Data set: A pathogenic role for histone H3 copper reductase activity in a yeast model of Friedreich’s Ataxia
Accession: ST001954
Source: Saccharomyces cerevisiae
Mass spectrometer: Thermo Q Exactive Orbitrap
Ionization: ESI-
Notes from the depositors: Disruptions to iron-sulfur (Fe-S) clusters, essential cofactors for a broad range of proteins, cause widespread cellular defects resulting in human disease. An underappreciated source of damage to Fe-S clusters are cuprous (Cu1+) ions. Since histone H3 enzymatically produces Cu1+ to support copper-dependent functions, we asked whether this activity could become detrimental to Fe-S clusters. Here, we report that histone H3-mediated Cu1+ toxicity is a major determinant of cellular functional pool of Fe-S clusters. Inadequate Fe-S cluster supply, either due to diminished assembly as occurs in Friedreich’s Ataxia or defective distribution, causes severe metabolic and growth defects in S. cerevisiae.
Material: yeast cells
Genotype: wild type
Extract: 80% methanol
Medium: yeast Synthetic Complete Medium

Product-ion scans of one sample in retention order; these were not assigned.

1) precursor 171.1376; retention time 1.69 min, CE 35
171.1376:100 171.0777:1 171.1670:1 171.1904:1 171.2053:1

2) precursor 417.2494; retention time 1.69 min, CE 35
374.2438:100 135.0436:2

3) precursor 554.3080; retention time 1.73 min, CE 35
253.2163:100 152.9943:75 78.9575:30 124.9993:20 96.9680:7 180.0178:6 407.2191:6 151.0151:5 111.9552:4 179.0101:4 171.0049:4 122.9837:3 163.0151:3 462.2614:2 433.2344:2 110.9838:2 238.0839:2

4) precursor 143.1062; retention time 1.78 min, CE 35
143.1062:100 143.1509:1 143.0826:1 143.0551:1 143.0668:1

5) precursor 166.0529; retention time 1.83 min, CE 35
166.0529:100 79.9558:33 68.9943:3 80.9637:2

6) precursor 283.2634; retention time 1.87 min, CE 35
283.2635:100 283.3287:1 283.1365:1 283.2129:1

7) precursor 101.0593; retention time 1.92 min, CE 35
60.0077:100 59.0124:72 57.0330:17 59.0235:13 62.0058:5 59.9559:4

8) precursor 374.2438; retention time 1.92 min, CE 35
374.2439:100 290.1868:1 289.1797:1

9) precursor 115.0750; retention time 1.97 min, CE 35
115.0750:100 103.6865:3 55.2371:3

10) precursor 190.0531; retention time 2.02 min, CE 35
148.0423:100 142.0494:69 98.0596:25 190.0530:23 84.0440:23 112.0390:12 100.0390:4

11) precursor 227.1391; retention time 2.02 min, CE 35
227.1393:100 114.0546:49 183.1490:30 130.0859:14 112.0752:5 82.0646:5 155.1173:5 181.1336:4 66.0334:4 183.1141:3 96.0440:3 113.0705:2 126.0008:2 80.0490:1 73.0280:1 82.0282:1 114.0914:1

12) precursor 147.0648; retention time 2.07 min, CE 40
72.9916:100 147.0648:75 75.0073:41 101.0592:2

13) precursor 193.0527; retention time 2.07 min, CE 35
167.0606:100 181.0003:25 151.0230:17 149.0069:15 99.0075:15 68.9534:11 96.9128:11

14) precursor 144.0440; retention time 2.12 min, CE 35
72.9916:100 75.0072:47

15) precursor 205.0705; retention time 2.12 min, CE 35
59.0124:100

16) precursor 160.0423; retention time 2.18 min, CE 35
116.0524:100 114.0546:39 58.9946:33 70.0647:30 85.0644:14 160.0425:12 71.0488:9 82.0646:6 117.0556:4

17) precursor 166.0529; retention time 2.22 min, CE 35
166.0529:100 79.9558:35 80.9636:3 68.9942:2 148.0471:1

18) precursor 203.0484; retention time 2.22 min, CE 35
74.0233:100 157.0605:96 125.0705:79 169.0605:67 113.0706:12 203.0492:5 68.0490:4

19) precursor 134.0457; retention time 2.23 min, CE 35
134.0457:100 107.0348:10 92.0239:2

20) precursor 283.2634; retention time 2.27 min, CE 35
283.2634:100 111.0550:1 108.0552:1

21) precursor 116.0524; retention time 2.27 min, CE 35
116.0524:100 70.0647:76 58.9947:68 71.0488:50 73.0280:45 99.9243:30 60.9915:18 72.0439:7 68.0491:7 72.9680:6 58.0282:4

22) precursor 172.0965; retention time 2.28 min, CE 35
130.0858:100 172.0964:14 128.0491:10 59.0124:5 131.0892:4 111.0802:4 128.1067:3 144.0439:3 128.0698:2

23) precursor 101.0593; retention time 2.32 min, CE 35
101.0593:100 56.9944:10 60.9916:5 67.9055:1 57.0332:1 60.9891:1

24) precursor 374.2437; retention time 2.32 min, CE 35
374.2438:100 256.2355:1 232.1082:1

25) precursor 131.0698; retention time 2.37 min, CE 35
99.0072:100 131.0698:53 85.0644:45 59.0124:11 71.0124:4 87.0437:4 100.0107:3 98.9826:2

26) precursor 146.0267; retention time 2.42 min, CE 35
72.9916:100 75.0072:45

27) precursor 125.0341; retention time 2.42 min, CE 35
125.0341:100 83.9898:49 56.9790:19 57.9742:2 68.0128:2

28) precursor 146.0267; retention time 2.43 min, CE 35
72.9916:100 75.0072:46

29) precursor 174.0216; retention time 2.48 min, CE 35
59.0124:100 98.0232:28 128.0338:20 84.0440:12 115.0751:11 87.0073:8 142.0497:7 131.0342:5 70.0283:4 85.0278:3 113.0594:2 71.0126:2 112.0392:2

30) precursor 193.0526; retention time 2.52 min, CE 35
151.0864:100 85.0932:39 130.9909:38 101.0225:36 82.9406:34 151.0221:34

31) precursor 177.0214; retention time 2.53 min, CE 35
108.9326:100 87.0437:58 161.0440:51 87.0073:44 90.9221:39 137.0818:34 135.0910:19 63.9610:17 125.0234:17 75.0072:13 80.0867:11 58.8890:9

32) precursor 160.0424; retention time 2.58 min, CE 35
116.0525:100 114.0547:38 58.9947:30 70.0648:25 160.0421:11 82.0648:8 71.0488:5 117.0558:3

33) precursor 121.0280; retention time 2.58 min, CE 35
121.0281:100 93.0332:3 59.1718:1 91.2654:1 59.0938:1 68.3309:1 71.3838:1

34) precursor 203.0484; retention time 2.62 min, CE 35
74.0232:100 157.0605:91 125.0705:78 169.0605:65 113.0704:14 203.0481:5 68.0492:3 123.0547:2 143.0448:2

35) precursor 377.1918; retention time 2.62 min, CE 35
188.0915:100 142.0858:17 114.0910:3

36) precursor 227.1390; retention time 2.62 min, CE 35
114.0546:100 227.1392:95 183.1487:24 183.1131:11 112.0752:10 130.0859:10 82.0646:9 96.0441:5 66.0334:4 155.1171:3 84.0802:3 181.1338:3 80.0490:3 82.0282:2

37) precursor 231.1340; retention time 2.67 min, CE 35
187.1075:100 143.1174:42 130.0858:40 74.0232:16 169.0969:10 73.0392:7 231.1342:5 141.1017:2 169.1331:2

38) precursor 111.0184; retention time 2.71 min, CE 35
111.0186:100 105.1980:2 86.3559:2 75.5347:2 65.8115:2 73.5527:2 68.0765:2 52.4348:2

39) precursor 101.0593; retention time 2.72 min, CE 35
60.0077:100 59.0124:42 57.0331:8

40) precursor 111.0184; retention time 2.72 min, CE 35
68.9943:100 69.0331:26 87.0071:4 85.0283:3 83.1086:2

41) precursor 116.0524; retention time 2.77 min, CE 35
71.0488:100 116.0525:58 70.0648:54 58.9947:49 73.0280:20 74.0231:12 99.9244:11 60.9916:7 72.0440:6 98.0225:3

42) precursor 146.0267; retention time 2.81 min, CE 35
71.0488:100 129.0540:7 72.0522:3

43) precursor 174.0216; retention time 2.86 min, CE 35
59.0124:100 87.0073:59 98.0232:18 115.0751:13 128.0337:13 84.0439:10 142.0495:10 112.0389:3 131.0347:3 70.0284:2 157.0856:2 90.0368:2

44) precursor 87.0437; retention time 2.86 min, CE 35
87.0437:100 87.0072:2 87.0641:2 87.0204:1

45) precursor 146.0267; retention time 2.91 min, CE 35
71.0488:100 85.0280:10 101.0228:9 129.0541:8 103.0385:3 99.0438:3

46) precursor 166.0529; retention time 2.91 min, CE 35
150.0547:100 81.9516:47 122.0597:44 125.0705:30 166.0497:24 68.0491:24 138.0547:18 150.9876:16 108.0439:8 81.9600:6 151.0590:4 109.0398:4 123.0548:3 150.1045:3 108.0551:3 82.9592:3 56.9518:2 118.0395:2 97.0756:2

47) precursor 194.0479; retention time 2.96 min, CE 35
133.0493:100 79.9558:69 151.0860:64 121.0759:24 93.0455:22 107.0325:21

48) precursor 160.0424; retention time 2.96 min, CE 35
116.0525:100 114.0546:34 58.9946:27 70.0647:27 160.0423:11 82.0646:6 117.0561:3

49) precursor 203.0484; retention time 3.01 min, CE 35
74.0232:100 157.0605:90 125.0705:81 169.0605:67 113.0707:12 203.0482:6 68.0491:4

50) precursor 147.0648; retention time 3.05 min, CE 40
147.0648:100 71.0487:78 85.0279:22 101.0228:14 103.0385:7 129.0543:4 73.0280:3 99.0435:3 72.0520:2 101.0593:2

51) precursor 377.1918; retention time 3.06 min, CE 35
188.0915:100 142.0858:18 114.0910:3

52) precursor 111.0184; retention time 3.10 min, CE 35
111.0185:100 102.1337:1 85.1150:1

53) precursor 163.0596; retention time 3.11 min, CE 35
75.0073:100 163.0598:73 72.9916:17 145.0490:14 71.0123:6 73.0279:5 96.9648:3 84.0439:3 136.0385:3 85.0473:3 83.0485:3 59.0124:2 101.0231:2

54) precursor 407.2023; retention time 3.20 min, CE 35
188.0915:100 142.0858:14 88.0389:13 218.1024:8 146.0808:6 114.0910:2

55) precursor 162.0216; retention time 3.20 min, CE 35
84.0439:100 75.0073:61 162.0213:16 72.9917:9 145.0491:8 98.0233:7 59.0124:4 128.0333:4 63.9612:3 120.0653:3 71.0124:3 111.9625:2 73.0280:2 57.0332:2

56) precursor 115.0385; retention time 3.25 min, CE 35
73.0280:100 60.9916:23 99.9241:19 59.0123:8 99.0070:8 72.9685:6

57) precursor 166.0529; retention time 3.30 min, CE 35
150.0547:100 81.9516:82 122.0598:40 138.0542:12 108.0437:10 82.9592:9 150.9875:7 107.0353:6 151.0575:5 52.0531:4

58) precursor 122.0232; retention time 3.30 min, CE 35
122.0233:100 94.0283:8 78.0334:2 108.0202:2

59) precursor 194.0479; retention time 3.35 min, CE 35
151.0863:100 79.9558:57 151.0111:46 121.0756:41 111.0186:37 123.0545:18 130.9911:16 143.0292:15 68.9102:13 103.0516:12

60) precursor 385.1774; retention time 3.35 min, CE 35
385.1780:100 214.0882:20 172.0772:3 126.0910:2 196.0425:1 303.0761:1 188.0919:1 213.0919:1 170.0812:1 131.0808:1 173.1030:1

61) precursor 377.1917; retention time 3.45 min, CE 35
188.0914:100 142.0858:17 114.0908:2

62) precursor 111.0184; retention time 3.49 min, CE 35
111.0185:100 107.1407:1

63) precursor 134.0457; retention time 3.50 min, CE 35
134.0456:100 107.0347:8 80.9637:3 92.0240:2
